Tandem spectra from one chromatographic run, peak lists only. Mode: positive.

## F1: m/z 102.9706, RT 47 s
strong (>30%): 84.9585
medium (5-30%): 79.0168 86.9959 88.0084 88.0239 97.0267 100.0283

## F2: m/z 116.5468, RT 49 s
strong (>30%): 99.0788 105.0392 114.0448
medium (5-30%): 97.9945 105.1165 115.0051

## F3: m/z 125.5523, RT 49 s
strong (>30%): 84.9594 114.0413 117.0507 120.9859
medium (5-30%): 79.9538 88.9541 107.9729 115.0031

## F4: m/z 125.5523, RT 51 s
strong (>30%): 84.9593 89.9622 97.0098 105.0370 108.9626 114.0435
medium (5-30%): 88.9535 89.9365 95.0169 99.0013 114.1524 120.9777

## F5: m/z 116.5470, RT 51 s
strong (>30%): 87.0271 88.1009 89.0256 96.0295 100.0276 105.0432 114.0444 115.0008

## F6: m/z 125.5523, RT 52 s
strong (>30%): 89.9628 97.0186 99.0827 102.9605 106.9615 107.0899 114.0443 117.0409
medium (5-30%): 88.9503 102.1323 105.0377 107.9752 112.9970 115.0086 123.0457
weak (<5%): 84.9575

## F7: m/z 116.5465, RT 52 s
strong (>30%): 105.0387 114.0457

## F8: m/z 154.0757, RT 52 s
strong (>30%): 132.0435 144.0259 154.0741
medium (5-30%): 107.9553 114.0437 115.0031 125.0068 133.9804 151.0315

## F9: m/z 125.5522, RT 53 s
strong (>30%): 84.9607 87.0114 88.9552 95.0241 104.0281 105.0388 106.9483 106.9616 106.9933 109.0081 114.0447
medium (5-30%): 100.9665 100.9882 102.9744

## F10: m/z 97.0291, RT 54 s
strong (>30%): 87.0060
medium (5-30%): 78.9952

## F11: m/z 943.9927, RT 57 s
strong (>30%): 943.9888
medium (5-30%): 451.4903 749.9941 825.1136 842.6696
weak (<5%): 234.1567 540.7603 690.8578 747.0142 748.6706 784.2227 808.6125 847.6522 849.6372 895.6513 909.8206 922.0310 941.0193

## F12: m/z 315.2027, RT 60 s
strong (>30%): 281.1474 295.9169 298.1805 315.2009
medium (5-30%): 141.0660 183.0350 220.0607 242.8481 252.1675 254.9079 270.8909 280.1673 293.0219 296.9001 299.1848 299.9177 306.9023 307.9051

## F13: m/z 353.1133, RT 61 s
strong (>30%): 219.0531 237.0630 307.1063
medium (5-30%): 189.0402 209.0683 215.0181 220.0614 263.0796 307.1444 308.1054
weak (<5%): 191.0565 290.9062 307.8962 309.1185 318.8868 329.8702

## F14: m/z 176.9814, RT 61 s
strong (>30%): 176.9791
medium (5-30%): 113.9636 141.9615 158.9708 159.9728 165.0607

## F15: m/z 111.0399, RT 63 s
strong (>30%): 79.0131 88.0238 89.0260 97.0085 97.0280 108.9603

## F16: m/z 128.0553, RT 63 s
strong (>30%): 87.0262 96.0330 105.0354 114.0441 115.0485
medium (5-30%): 98.9998 106.0363 115.0039 116.9324 117.0484
weak (<5%): 115.1308

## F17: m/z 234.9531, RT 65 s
strong (>30%): 234.9508
medium (5-30%): 131.0004 187.0065 191.0550 198.9315 198.9819 200.9094 201.9535 204.9537 207.0263 209.0693 211.9533 214.9653 216.9385 219.0536 225.0666
weak (<5%): 171.0331 199.9257

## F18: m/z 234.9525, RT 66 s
strong (>30%): 219.0532 234.9510
medium (5-30%): 121.0712 130.9988 133.0322 150.0473 151.0286 164.9287 175.0538 183.1003 189.0383 190.0441 193.9402 198.9290 207.0307 208.0423 209.0748 216.9402

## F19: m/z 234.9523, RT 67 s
strong (>30%): 234.9533
medium (5-30%): 166.9324 171.0110 173.0504 174.0261 189.0519 191.0596 191.9458 194.0435 198.9290 200.9446 207.0488 213.9376 216.9392 219.0574
weak (<5%): 205.0201 208.0364 216.0563

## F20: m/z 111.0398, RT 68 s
strong (>30%): 97.0295
medium (5-30%): 79.0174 87.0037

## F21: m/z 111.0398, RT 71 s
strong (>30%): 74.9755 79.0173 88.0226 97.0282
medium (5-30%): 96.0064 100.0317 105.0170 109.0386

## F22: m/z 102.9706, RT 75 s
strong (>30%): 84.9591
medium (5-30%): 79.0176 90.5106 102.9698

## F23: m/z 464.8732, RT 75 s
strong (>30%): 428.8627 446.8670 464.8785
medium (5-30%): 233.1058 245.8454 297.8464 314.8191 316.8478 330.3881 334.8456 368.8773 375.8155 392.8258 399.1878 410.8507 420.9927 429.8568 447.8740

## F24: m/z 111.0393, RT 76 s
strong (>30%): 79.0188 88.0235
medium (5-30%): 91.0212 99.0128 100.0301

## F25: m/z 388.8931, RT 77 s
strong (>30%): 368.8899 370.8790 388.8963
medium (5-30%): 194.9946 222.2435 237.0599 240.1048 270.9174 274.8987 293.8704 310.9232 315.8454 326.8735 330.9201 336.8819 341.2438 359.2503 373.8966

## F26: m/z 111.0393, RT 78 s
strong (>30%): 74.9736 88.0235 97.0260 100.0335 109.0421
medium (5-30%): 94.0516 105.0104

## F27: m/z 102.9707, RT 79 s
strong (>30%): 84.9601
medium (5-30%): 88.0247 89.0272 97.0299 102.9669

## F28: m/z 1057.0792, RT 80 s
strong (>30%): 943.9967
medium (5-30%): 136.0734 154.0813 944.9966 945.9927
weak (<5%): 136.0961

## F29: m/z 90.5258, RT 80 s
strong (>30%): 78.9885 79.0184
medium (5-30%): 79.2492 88.0233 88.5274

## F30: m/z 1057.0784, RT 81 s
strong (>30%): 943.9921
medium (5-30%): 136.0723 944.9953
weak (<5%): 137.0703 677.9826 858.6136

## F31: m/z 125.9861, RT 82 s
strong (>30%): 84.9590 88.9676 89.9420 124.0569
medium (5-30%): 90.1188 97.0121 99.0008 102.9680 116.9328

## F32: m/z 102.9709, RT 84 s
strong (>30%): 84.9598
medium (5-30%): 83.9508 85.0147 85.9454 97.0305 100.0329 102.9682

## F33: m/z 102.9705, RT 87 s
strong (>30%): 84.9608 97.0279
medium (5-30%): 102.9705

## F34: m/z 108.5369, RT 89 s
strong (>30%): 98.5127
medium (5-30%): 90.5262 97.5123 99.5316 100.4144

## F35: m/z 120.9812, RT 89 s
strong (>30%): 84.9597
medium (5-30%): 102.9694 120.9821
weak (<5%): 105.0719

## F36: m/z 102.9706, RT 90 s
strong (>30%): 84.9602
medium (5-30%): 88.0232 90.0212 97.0307 102.9696

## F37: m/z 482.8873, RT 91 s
strong (>30%): 368.8900 374.8231 410.8458 428.8502 446.8748 464.8757 466.8515 482.8854
medium (5-30%): 309.8607 310.9183 392.8337 415.8355 420.8411 430.8460 431.4402 449.8873 465.8762 471.3293

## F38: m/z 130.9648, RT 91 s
strong (>30%): 113.9655

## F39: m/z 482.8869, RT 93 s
strong (>30%): 314.8545 316.8601 332.8668 352.8880 355.3028 358.3579 368.8924 374.8112 420.2668 428.8485 431.8464 446.8702 464.8755 482.8844
medium (5-30%): 315.3066 359.8357 385.9167 427.2728

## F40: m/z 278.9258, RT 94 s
strong (>30%): 182.0727 204.9166 211.9597 213.8759 234.9701 240.9314 251.0721 251.9062 252.0852 260.9106 261.9578 266.9488 267.7950 269.9204 270.9173 277.1074
medium (5-30%): 219.0546 225.9580

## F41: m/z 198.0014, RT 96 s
strong (>30%): 174.9837
medium (5-30%): 102.9693 113.0220 138.9597 140.9487 156.9580 156.9765 176.0132 178.9835 179.9916 180.9425 194.9010 194.9873

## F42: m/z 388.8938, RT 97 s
strong (>30%): 310.9085 316.8537 334.8673 354.8839 368.8921 370.8778 388.8922
medium (5-30%): 113.1313 254.8891 276.9058 296.8219 303.8334 322.8367 372.4387 378.3766 386.8936 387.2314 387.2798

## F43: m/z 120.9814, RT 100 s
strong (>30%): 84.9599 102.9706 120.9803
medium (5-30%): 102.0128

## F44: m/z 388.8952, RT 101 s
strong (>30%): 332.8591 336.8678 345.3862 350.8779 368.8851 372.8982 388.8995
medium (5-30%): 261.8777 277.0890 310.9150 328.9059 334.8599 347.8701 354.8964 359.2487 378.9940 382.8759 383.0991

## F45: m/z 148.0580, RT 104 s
strong (>30%): 139.0509
medium (5-30%): 84.9618 102.9672 113.0412 115.0050 125.0024 130.9671 131.9922 145.0157 148.0554

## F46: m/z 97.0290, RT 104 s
strong (>30%): 80.0540

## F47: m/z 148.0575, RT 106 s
strong (>30%): 139.0517
medium (5-30%): 84.9587 87.0176 87.0444 88.9591 112.9774 126.0516 130.9867 141.1151 142.9819 148.0576

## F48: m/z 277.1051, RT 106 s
strong (>30%): 277.1053
medium (5-30%): 194.9053 212.9164 224.8918 230.9314 234.9480 244.9222 248.9458 251.1577 257.9609 257.9805 263.7738 266.9589 269.9209 275.1121
weak (<5%): 233.8941 234.9115 272.9199

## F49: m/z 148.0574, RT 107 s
strong (>30%): 113.0356 139.0480 148.0555
medium (5-30%): 100.9936 102.9708 117.0398 119.0016 129.9594 130.0089 133.9739 138.9921

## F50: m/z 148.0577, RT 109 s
strong (>30%): 117.0379 138.9928 139.0550
medium (5-30%): 84.9600 100.9886 102.9719 130.9644

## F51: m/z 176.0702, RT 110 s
strong (>30%): 176.0705
medium (5-30%): 131.0035 132.0425 138.9627 139.9631 140.9590 154.0580 156.9743 158.0025 158.9535 159.9688
weak (<5%): 127.9537 141.0462 150.0421 150.9517 157.0174 157.9627 167.0238

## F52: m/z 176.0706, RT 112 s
strong (>30%): 154.0562 176.0696
medium (5-30%): 80.0139 112.0285 119.0366 125.0053 132.0437 133.9783 138.9662 141.0508 156.9810 158.9652
weak (<5%): 100.9905 106.9940 122.9631 140.9580 168.9633

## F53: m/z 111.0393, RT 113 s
strong (>30%): 79.0186 96.0126 97.0317 99.9975
medium (5-30%): 87.0055 91.0302 100.0300

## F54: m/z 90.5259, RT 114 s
strong (>30%): 88.0216
medium (5-30%): 82.5373 88.5242 90.5243

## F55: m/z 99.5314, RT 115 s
strong (>30%): 78.9989 79.0193 88.0224
medium (5-30%): 97.0293

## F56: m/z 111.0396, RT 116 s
strong (>30%): 87.0073 88.0247 88.0596 89.0290 91.0057 97.0272 100.0318 105.0155
medium (5-30%): 79.0170 88.0044
weak (<5%): 99.0114

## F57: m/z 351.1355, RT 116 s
strong (>30%): 351.1379
medium (5-30%): 219.0522 263.0871 264.0888 274.8786 293.9415 298.8787 301.8505 307.1258 310.9253 313.1259 321.9426 327.8838 328.3862 329.8939 334.9064 338.3717 349.1397

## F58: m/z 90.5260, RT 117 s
strong (>30%): 88.0222 88.5267
medium (5-30%): 78.0010 90.5253
weak (<5%): 88.3683

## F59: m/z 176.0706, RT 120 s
strong (>30%): 176.0700
medium (5-30%): 132.0440 154.0563
weak (<5%): 112.9901 119.0013 119.0330 130.0512 131.0034 141.0494 144.9956 145.0194 145.0525 155.0589 156.9603 156.9753 158.0000 158.9703 163.0284

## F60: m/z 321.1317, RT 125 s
strong (>30%): 321.1312
medium (5-30%): 136.0751
weak (<5%): 121.0648 156.0956 177.9150 189.0494 214.9264 232.9314 233.0796 234.9278 241.9426 242.0919 263.1481 272.9191 275.1973 275.8583 277.0966 304.1548

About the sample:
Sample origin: Homo sapiens
Acquired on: maXis
Sample: method: C18 reverse phase, ESI positive, maXis; material: facial skin swab; extract: ethanol-water 1:1; clinical group: healthy
Study: Shiseido skin samples
